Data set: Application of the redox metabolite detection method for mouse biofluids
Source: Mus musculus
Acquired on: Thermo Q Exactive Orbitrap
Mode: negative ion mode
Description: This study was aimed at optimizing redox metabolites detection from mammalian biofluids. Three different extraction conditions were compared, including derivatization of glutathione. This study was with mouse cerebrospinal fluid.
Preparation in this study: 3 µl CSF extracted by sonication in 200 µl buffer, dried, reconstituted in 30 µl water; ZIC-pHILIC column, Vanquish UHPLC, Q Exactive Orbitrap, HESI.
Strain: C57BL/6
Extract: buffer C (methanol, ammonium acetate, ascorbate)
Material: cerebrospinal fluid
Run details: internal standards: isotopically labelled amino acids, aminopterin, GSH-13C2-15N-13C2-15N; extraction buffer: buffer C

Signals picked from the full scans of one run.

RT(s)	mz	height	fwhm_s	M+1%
655	135.072	5.4e4	13	-
655	227.072	3.8e4	18	-
655	134.047	3.4e4	17	-
655	199.134	3.4e4	22	-
655	956.961	3.3e4	26	-
655	154.997	3.2e4	20	-
655	478.975	3.2e4	16	-
655	556.980	3.1e4	25	-
655	221.182	3.1e4	21	-
655	166.051	2.5e4	11	-
655	438.982	2.5e4	9	-
655	270.252	2.1e4	9	-
655	113.036	1.7e4	13	-
655	236.174	1.7e4	9	-
657	710.991	8.6e4	33	-
657	161.046	6.5e4	50	-
657	135.043	5.6e4	11	-
657	224.083	4.2e4	15	-
657	78.959	3.6e4	77	-
657	496.957	3.2e4	36	-
657	154.088	3.0e4	31	-
657	454.989	2.7e4	16	-
657	488.110	2.6e4	14	-
657	475.969	2.5e4	11	-
657	444.008	2.5e4	4	-
657	239.202	2.4e4	14	-
657	248.983	2.3e4	15	-
657	213.150	1.8e4	57	-
657	251.165	1.6e4	7	-
659	244.962	6.7e4	44	-
659	726.957	3.7e4	35	-
659	135.013	3.0e4	18	-
659	96.985	2.8e4	114	-
659	146.046	2.4e4	24	-
659	696.994	2.4e4	24	-
659	99.056	2.2e4	9	-
659	166.066	1.8e4	11	-
659	262.153	1.8e4	15	-
661	96.977	9.8e4	13	-
661	940.993	3.5e4	15	-
661	131.071	2.6e4	55	-
661	133.066	2.5e4	26	-
661	305.212	2.5e4	14	-
661	164.057	2.4e4	31	-
661	123.009	2.2e4	13	-
661	265.164	2.0e4	24	-
661	460.977	1.8e4	9	-
663	326.961	4.2e4	21	-
663	134.047	3.6e4	15	-
663	121.041	2.9e4	138	-
663	200.972	2.6e4	44	-
663	223.134	2.6e4	18	-
663	151.076	2.5e4	44	-
666	135.038	7.0e4	28	-
666	348.956	3.7e4	25	-
666	179.989	2.4e4	70	-
666	96.009	2.4e4	61	-
666	128.997	2.2e4	46	-
666	108.046	1.8e4	13	-
666	240.059	1.6e4	11	-
668	268.989	4.2e4	8	-
668	365.022	2.9e4	24	-
668	158.015	2.8e4	15	-
668	105.056	2.6e4	28	-
668	249.171	1.9e4	11	-
669	365.035	5.3e4	35	-
670	138.020	1.3e5	279	-
670	387.016	7.4e4	32	-
670	254.989	3.8e4	14	-
670	166.040	3.7e4	129	-
670	380.999	3.7e4	22	-
670	127.040	2.8e4	9	-
670	144.030	2.4e4	105	-
670	308.969	2.3e4	19	-
670	141.056	2.3e4	50	-
670	153.031	2.3e4	9	-
670	125.097	2.1e4	28	-
670	213.143	2.0e4	15	-
670	135.040	1.9e4	11	-
670	130.095	1.9e4	18	-
670	316.981	1.8e4	20	-
670	301.035	1.7e4	7	-
670	112.004	1.7e4	15	-
672	98.025	6.8e4	374	-
672	221.182	3.8e4	16	-
672	244.970	3.5e4	44	-
672	238.007	2.6e4	32	-
672	182.964	2.2e4	59	-
672	90.028	2.1e4	24	-
672	137.967	1.7e4	22	-
673	404.028	3.0e4	14	-
674	391.033	1.4e5	7	17
674	239.004	1.0e5	42	-
674	290.971	7.9e4	24	-
674	390.037	3.7e4	5	-
674	502.965	3.6e4	19	-
674	335.006	3.3e4	10	-
674	163.077	2.9e4	24	-
674	134.047	2.6e4	13	-
674	518.930	2.0e4	15	-
